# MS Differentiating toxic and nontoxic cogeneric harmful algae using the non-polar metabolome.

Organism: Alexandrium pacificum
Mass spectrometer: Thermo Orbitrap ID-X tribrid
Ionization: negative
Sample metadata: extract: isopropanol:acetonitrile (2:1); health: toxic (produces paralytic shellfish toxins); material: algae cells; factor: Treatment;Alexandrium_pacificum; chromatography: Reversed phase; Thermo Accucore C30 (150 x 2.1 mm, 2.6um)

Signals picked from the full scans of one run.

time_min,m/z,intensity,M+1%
6.33,756.547,3.4e5,-
6.33,791.616,2.4e5,48
6.33,824.535,1.3e5,-
6.34,825.531,4.8e5,-
6.34,731.528,1.5e5,46
6.34,509.459,1.5e5,28
6.34,993.704,1.4e5,69
6.36,813.598,1.9e5,59
6.38,1281.831,5.4e5,77
6.38,1147.746,3.3e5,84
6.38,729.662,1.1e5,59
6.39,818.592,3.5e5,37
6.39,1013.576,2.9e5,-
6.39,851.641,1.6e5,51
6.41,1348.765,1.2e5,95
6.42,1141.685,2.5e5,67
6.42,737.551,1.5e5,-
6.42,1071.715,1.4e5,87
6.42,1114.815,1.4e5,64
6.42,168.836,1.3e5,-
6.43,815.626,3.7e5,52
6.43,170.833,1.8e5,-
6.43,1254.792,1.5e5,56
6.43,172.830,1.3e5,-
6.44,833.651,6.7e5,53
6.44,773.630,5.5e5,48
6.44,1031.440,2.2e5,61
6.44,800.649,1.7e5,-
6.45,1210.006,6.2e5,79
6.45,293.176,4.9e5,-
6.45,859.667,4.4e5,54
6.45,1236.004,2.4e5,69
6.45,1209.008,1.6e5,-
6.45,724.503,1.4e5,-
6.45,673.526,1.2e5,-
6.45,635.573,1.2e5,49
6.45,722.594,6.5e5,39
6.45,725.499,5.3e5,40
6.45,719.532,4.8e5,45
6.45,1407.878,1.9e5,95
6.45,467.448,1.5e5,-
6.46,1001.506,7.0e5,72
6.46,927.469,4.5e5,74
6.46,613.505,3.7e5,40
6.46,869.688,2.9e5,62
6.46,973.666,2.5e5,61
6.46,1047.715,2.4e5,63
6.46,1262.019,2.1e5,97
6.46,823.646,1.9e5,54
6.46,761.703,1.3e5,-
6.46,867.672,1.2e5,81
6.47,719.583,7.3e5,47
6.47,901.693,6.5e5,61
6.47,1236.021,4.4e5,80
6.47,174.956,2.1e5,-
6.47,1455.913,2.0e5,80
6.47,943.688,2.0e5,68
6.47,947.662,1.5e5,71
6.47,481.463,1.4e5,-
6.47,849.662,1.4e5,59
6.47,974.682,1.4e5,-
6.47,1235.024,1.3e5,-
6.47,1208.028,1.1e5,-
6.47,709.562,1.1e5,-
6.48,743.677,4.0e5,67
6.48,543.504,2.7e5,37
6.48,826.665,2.2e5,-
6.48,629.491,2.0e5,-
6.48,969.704,1.8e5,-
6.48,1234.043,1.5e5,75
6.48,1011.715,1.4e5,-
6.48,745.708,1.1e5,-
6.49,248.961,4.8e5,-
6.49,751.515,4.4e5,52
6.49,1262.037,3.4e5,83
6.49,919.688,2.9e5,43
6.49,755.539,2.5e5,60
6.49,745.599,2.4e5,44
6.49,949.678,2.4e5,66
6.49,1062.065,2.1e5,61
6.49,1003.713,1.6e5,61
6.49,1274.102,1.3e5,-
6.49,895.704,1.3e5,76
6.49,706.680,1.3e5,-
6.49,351.008,1.2e5,-
6.50,765.568,7.3e5,58
6.50,921.704,2.8e5,67
6.50,1288.035,2.7e5,93
6.50,779.616,2.5e5,25
6.50,825.641,2.4e5,58
6.50,973.678,2.4e5,-
6.50,983.540,2.2e5,56
6.50,723.578,1.9e5,46
6.50,609.557,1.8e5,-
6.50,667.509,1.4e5,-
6.50,851.677,1.3e5,-
6.50,621.518,1.2e5,-
6.51,809.575,5.9e5,51
6.51,951.709,5.0e5,77
6.51,877.608,4.0e5,41
6.51,987.490,3.5e5,69
6.51,945.704,2.5e5,49
6.51,808.578,1.5e5,-
6.51,929.650,1.2e5,-
6.51,970.708,1.1e5,-
6.52,801.662,7.0e5,66
6.52,709.543,3.8e5,56
6.52,799.646,3.2e5,-
6.52,947.720,2.3e5,60
6.52,705.677,2.3e5,-
6.52,1085.732,2.1e5,-
6.52,791.583,2.1e5,-
6.52,1482.897,1.5e5,-
6.52,990.490,1.3e5,-
6.53,675.666,5.0e5,49
6.53,907.602,3.1e5,81
6.53,825.662,2.8e5,-
6.53,835.590,2.1e5,-
6.53,1084.729,1.7e5,-
6.53,750.519,1.5e5,-
6.53,691.560,1.4e5,-
6.53,912.702,1.2e5,-
6.53,708.547,1.1e5,-
6.54,961.638,4.6e5,59
6.54,719.532,3.2e5,31
6.54,345.104,2.7e5,-
6.54,885.683,2.5e5,73
6.54,1099.713,1.7e5,85
6.54,960.641,1.5e5,-
6.54,1031.608,1.3e5,-
6.54,911.698,1.2e5,-
6.54,673.526,1.2e5,-
6.55,1395.349,7.4e5,126
6.55,733.543,2.5e5,42
6.55,667.879,2.5e5,79
6.55,1349.819,1.6e5,108
6.55,737.551,1.3e5,-
6.55,829.620,1.1e5,65
6.56,1358.748,5.2e5,75
6.56,844.595,4.8e5,63
6.56,1005.741,2.1e5,-
6.56,173.435,1.5e5,-
6.56,1423.871,1.3e5,-
6.57,299.099,5.9e5,12
6.57,757.693,2.5e5,49
6.57,405.071,1.3e5,-
6.57,168.836,2.2e5,-
6.57,605.551,1.6e5,41
6.57,961.714,1.4e5,-
6.58,170.833,3.1e5,-
6.58,997.699,1.7e5,73
6.58,847.631,1.5e5,56
6.59,710.594,2.9e5,68
6.59,172.830,2.1e5,-
6.59,1071.715,1.5e5,-
6.60,1123.747,2.2e5,94
6.61,737.594,3.8e5,48
6.61,1072.719,1.8e5,-
6.61,1000.697,1.3e5,-
6.61,449.007,1.1e5,-
6.62,923.720,1.8e5,63
6.62,1061.450,1.8e5,71
6.62,1359.879,1.7e5,-
6.62,859.667,1.1e5,-
6.63,930.705,3.7e5,68
6.63,763.610,3.6e5,50
6.63,761.594,1.3e5,-
6.64,1372.763,3.7e5,88
6.64,999.694,1.8e5,-
6.65,695.547,2.9e5,-
6.65,674.886,2.3e5,87
6.65,701.549,1.9e5,-
6.65,989.686,1.9e5,54
6.65,479.091,1.4e5,-
6.65,1451.902,1.4e5,-
6.65,1437.886,1.4e5,112
6.65,1149.763,1.3e5,-
6.65,803.750,1.3e5,74
6.65,1034.728,1.3e5,-
6.65,897.539,1.1e5,71
6.66,1073.731,2.9e5,77
6.66,777.662,2.7e5,48
6.66,805.632,1.9e5,56
6.66,1079.715,1.8e5,-
6.66,898.691,1.5e5,62
6.67,704.584,5.0e5,38
6.67,851.677,3.5e5,64
6.67,1125.762,2.9e5,93
6.67,989.731,1.9e5,57
6.67,601.029,1.3e5,-
6.67,921.704,1.1e5,-
6.68,1039.702,2.9e5,72
6.68,733.708,1.3e5,72
6.69,1409.895,2.4e5,-
6.69,924.707,2.3e5,54
6.69,197.808,1.5e5,-
6.69,877.693,1.4e5,67
6.69,1469.368,6.2e5,-
6.69,1039.747,2.5e5,72
6.69,231.932,1.5e5,-
